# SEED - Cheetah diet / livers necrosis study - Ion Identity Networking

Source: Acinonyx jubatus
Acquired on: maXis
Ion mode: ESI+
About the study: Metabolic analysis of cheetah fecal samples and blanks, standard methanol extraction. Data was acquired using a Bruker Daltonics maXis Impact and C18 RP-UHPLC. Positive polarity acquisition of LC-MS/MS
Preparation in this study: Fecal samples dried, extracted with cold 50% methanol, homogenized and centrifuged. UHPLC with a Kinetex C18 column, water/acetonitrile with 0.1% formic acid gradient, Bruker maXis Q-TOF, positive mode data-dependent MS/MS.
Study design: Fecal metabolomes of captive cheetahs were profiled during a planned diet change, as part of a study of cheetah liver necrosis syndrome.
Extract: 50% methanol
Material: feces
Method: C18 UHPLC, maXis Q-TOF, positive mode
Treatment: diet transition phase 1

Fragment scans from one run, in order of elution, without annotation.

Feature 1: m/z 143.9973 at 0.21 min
84.0822;134
84.9604;999
86.9566;31
86.9943;32
102.9714;130

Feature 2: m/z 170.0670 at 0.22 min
68.9824;77
81.0462;47
83.0614;89
84.9599;999
86.9929;163
88.9525;98
102.9724;52
105.0050;89
128.0214;47
134.0602;108

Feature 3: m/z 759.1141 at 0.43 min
121.0655;398
122.0672;39
138.0907;227
159.0262;44
540.0093;33
622.0292;999
623.0336;141

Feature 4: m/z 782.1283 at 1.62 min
144.0814;999
145.0834;108
161.1070;234
162.1109;38
622.0303;259

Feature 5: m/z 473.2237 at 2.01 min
116.0714;103
122.0619;41
133.0770;37
195.0766;602
196.0820;40
223.0718;999
224.0737;113
294.1450;131
295.1504;42
322.1414;77

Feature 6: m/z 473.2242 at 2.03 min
116.0701;140
195.0774;422
196.0815;69
213.0890;50
223.0722;999
224.0689;38
232.1458;51
294.1437;157
295.1480;52
322.1372;52

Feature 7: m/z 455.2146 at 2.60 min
116.0706;187
166.0517;45
195.0773;636
196.0777;65
223.0721;999
224.0755;133
232.1437;35
245.1167;35
294.1443;111
322.1407;83

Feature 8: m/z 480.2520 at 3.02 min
86.0971;113
157.0972;91
159.0928;101
173.1288;999
174.1328;94
201.1227;186
212.1026;91
243.1078;68
336.6771;85
340.1632;110

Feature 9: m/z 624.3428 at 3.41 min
477.9886;44
540.0060;101
558.0167;40
622.0287;999

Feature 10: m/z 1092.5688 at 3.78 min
593.3295;169
652.3410;163
670.3552;261
671.3578;120
810.4100;100
828.4212;113
909.4651;140
927.4883;193
1075.5564;100
1092.5713;999

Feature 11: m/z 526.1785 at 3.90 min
369.1784;66
387.1836;108
405.1962;74
467.1433;57
485.1522;498
486.1561;155
503.1634;999
504.1660;230
505.1652;79
521.1707;50

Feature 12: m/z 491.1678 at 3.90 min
86.0979;63
136.0757;62
142.9389;999
187.1441;60
210.0744;54
283.1874;53
371.2183;116
372.2220;53
375.1888;130

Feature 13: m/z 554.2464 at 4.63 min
518.2377;44
536.2327;150
551.3625;51
554.2452;999

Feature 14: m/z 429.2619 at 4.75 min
121.1019;59
159.1160;47
205.1596;61
336.2419;51
353.2446;150
371.2685;74
386.1325;45
409.2034;63
427.2257;120
429.2619;999

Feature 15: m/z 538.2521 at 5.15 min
502.2307;204
503.2292;84
520.2419;180
521.2458;98
521.2972;53
538.2516;999

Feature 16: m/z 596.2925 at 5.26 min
578.2800;62
579.2957;67
594.2758;148
596.2927;999

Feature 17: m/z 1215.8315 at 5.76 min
435.2495;847
436.2519;261
819.5078;743
820.5121;975
821.5180;795
822.5179;362
823.5081;197
825.5229;999
826.5295;622
827.5320;180

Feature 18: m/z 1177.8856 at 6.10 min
339.2692;90
357.2799;999
358.2830;396
359.2861;49
375.2899;270
376.2935;71
767.5817;44
785.5925;218
786.5958;122
787.5997;32

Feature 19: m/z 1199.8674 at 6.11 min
413.2666;55
415.2827;999
416.2863;255
417.2894;40
433.2933;130
434.2961;33
807.5739;185
808.5778;98

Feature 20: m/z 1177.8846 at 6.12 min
339.2690;64
357.2797;999
358.2829;270
359.2861;34
375.2898;155
376.2933;42
785.5920;109
786.5947;55

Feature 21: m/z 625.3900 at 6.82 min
393.9707;30
477.9897;49
540.0062;114
558.0172;42
622.0285;999
623.0316;277
625.3915;41

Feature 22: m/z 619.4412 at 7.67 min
331.9511;106
393.9719;192
413.9757;145
415.9744;141
455.9870;167
475.9956;216
477.9915;324
540.0059;999
558.0148;332
619.4446;141

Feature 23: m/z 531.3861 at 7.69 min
319.1910;41
325.2188;27
337.2035;30
531.3871;999

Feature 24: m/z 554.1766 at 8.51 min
223.0635;730
224.0648;262
225.0429;455
267.0000;283
285.0086;534
299.0637;569
355.0694;999
356.0695;420
550.6299;403
551.6311;941

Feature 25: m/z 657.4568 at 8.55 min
311.2937;15
657.4554;999

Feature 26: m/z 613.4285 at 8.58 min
158.9662;25
283.2608;120
284.2671;23
327.2270;30
328.2295;44
613.4271;999

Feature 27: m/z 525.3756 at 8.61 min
522.6023;341
523.5961;184
525.3772;999

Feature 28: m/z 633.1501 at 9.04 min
223.0651;34
225.0637;30
283.2640;30
299.0642;25
301.0597;28
355.0731;56
356.0684;35
357.0675;84
358.0730;33
633.1504;999

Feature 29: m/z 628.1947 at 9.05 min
223.0643;504
225.0444;250
266.9990;166
285.0097;305
299.0621;337
355.0713;999
356.0716;412
357.0684;190
359.0302;183
371.1018;185

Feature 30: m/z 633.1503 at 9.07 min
223.0647;59
225.0432;25
281.0521;30
301.0632;24
355.0713;38
356.0672;37
357.0685;107
358.0679;27
361.0338;22
633.1508;999

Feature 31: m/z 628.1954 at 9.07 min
223.0650;418
225.0433;198
281.0504;264
285.0103;410
299.0627;448
355.0716;999
356.0699;376
357.0684;166
359.0308;177
371.0995;212

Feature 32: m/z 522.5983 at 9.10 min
190.9036;44
522.5984;999

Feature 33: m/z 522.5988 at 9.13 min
522.5981;999

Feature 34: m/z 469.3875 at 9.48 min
80.9508;43
162.9062;64
166.1251;39
469.3859;999

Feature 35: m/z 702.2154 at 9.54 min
223.0642;529
285.0099;290
299.0620;562
341.0201;205
355.0692;999
356.0722;430
357.0682;231
359.0275;312
371.1011;292
429.0898;269

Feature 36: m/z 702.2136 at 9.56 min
223.0645;422
225.0421;232
281.0544;278
299.0603;479
355.0708;999
356.0720;404
357.0680;330
359.0281;349
371.0991;313
429.0876;266

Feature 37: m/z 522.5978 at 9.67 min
298.3542;40
522.5981;999

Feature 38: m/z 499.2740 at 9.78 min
497.3801;110
499.2748;999

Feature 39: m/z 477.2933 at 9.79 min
147.1159;93
253.0429;999
254.0463;153
271.0583;103
307.1118;44
309.1052;653
310.1112;97
365.1659;313
366.1672;80
461.2594;56

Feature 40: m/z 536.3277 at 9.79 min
253.0424;731
254.0486;149
282.2809;735
283.2821;152
299.3055;155
309.1053;670
365.1696;999
366.1690;261
421.2321;152
499.2752;495

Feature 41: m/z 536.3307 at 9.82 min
253.0427;129
281.2950;109
282.2801;999
283.2802;109
299.3036;154
309.1048;277
365.1697;376
366.1691;59
421.2352;69
499.2803;111

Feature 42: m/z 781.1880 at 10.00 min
223.0625;47
299.0605;69
355.0719;107
356.0706;95
357.0682;130
358.0701;48
371.1021;41
373.1022;36
431.0865;40
781.1878;999

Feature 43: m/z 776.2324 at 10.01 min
223.0645;264
281.0519;230
285.0104;196
299.0626;325
355.0698;999
356.0712;337
357.0679;230
359.0294;308
371.1016;276
429.0909;200

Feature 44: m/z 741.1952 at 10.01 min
149.0455;408
167.0564;232
225.0439;249
281.0522;469
299.0611;999
300.0637;232
341.0197;244
355.0703;245
359.0301;355
415.0366;299

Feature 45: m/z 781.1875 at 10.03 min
149.0461;55
223.0626;67
281.0505;41
299.0611;84
355.0698;143
356.0709;81
357.0725;69
358.0664;38
431.0886;56
781.1893;999

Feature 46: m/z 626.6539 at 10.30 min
395.9691;40
477.9962;42
478.9919;61
541.0109;167
542.0052;46
559.0152;54
622.0236;45
623.0305;999
624.0347;699
625.0391;62

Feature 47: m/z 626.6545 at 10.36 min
190.9022;59
476.9948;54
477.9988;67
478.9949;54
541.0102;167
559.0175;47
622.0320;64
623.0302;999
624.0342;750
625.0366;61

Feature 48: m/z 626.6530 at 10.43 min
476.9971;60
478.9937;94
540.0057;62
541.0101;225
559.0171;102
560.0266;67
622.0309;58
623.0312;999
624.0339;661
625.0391;121

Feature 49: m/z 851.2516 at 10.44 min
223.0641;286
299.0630;284
355.0706;999
356.0707;364
357.0682;151
359.0296;315
371.0994;390
372.1003;250
429.0894;251
445.1176;155

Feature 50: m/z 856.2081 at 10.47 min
299.0634;81
355.0707;243
356.0737;203
357.0696;278
358.0704;114
359.0292;75
361.0322;78
373.0981;103
431.0856;92
856.2068;999

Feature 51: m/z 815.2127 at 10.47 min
221.0854;299
239.0957;320
281.0519;247
285.0113;226
299.0612;617
355.0698;999
356.0694;394
357.0663;188
359.0296;189
415.0369;184

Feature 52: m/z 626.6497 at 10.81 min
394.9757;42
457.9908;40
477.9939;43
478.9926;75
541.0048;159
542.0057;49
559.0186;75
623.0323;999
624.0337;971
625.0366;105

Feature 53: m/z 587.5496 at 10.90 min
80.9487;105
310.3136;51
558.0209;160
584.4851;75
585.4833;112
586.0397;51
587.5468;999

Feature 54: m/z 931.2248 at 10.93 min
301.0610;78
355.0703;248
356.0729;172
357.0685;291
358.0643;149
371.0986;119
373.0935;98
374.1003;114
929.2248;999
931.2317;699

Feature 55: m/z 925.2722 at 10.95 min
223.0647;252
285.0112;171
299.0623;168
355.0714;999
356.0712;310
357.0709;222
359.0276;248
371.1027;405
429.0909;302
922.0087;232

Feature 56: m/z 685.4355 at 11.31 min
190.9026;6
685.4362;999

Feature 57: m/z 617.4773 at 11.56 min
393.9722;73
415.9705;36
475.9995;65
477.9886;78
540.0065;207
558.0157;73
559.5157;999
560.5167;468
561.5217;104
615.5818;42

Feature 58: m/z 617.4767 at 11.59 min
331.9569;72
455.9906;71
475.9942;102
477.9905;168
540.0056;372
558.0138;61
559.5174;999
560.5228;370
561.5212;128
615.5806;110

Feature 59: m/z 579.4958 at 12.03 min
90.9762;55
158.9658;78
216.9214;86
218.9138;35
243.9420;38
576.4302;32
577.3476;38
577.4246;34
579.4953;999

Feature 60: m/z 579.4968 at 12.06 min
80.9479;79
216.9238;163
226.9507;45
576.4078;45
577.3955;52
579.4968;999
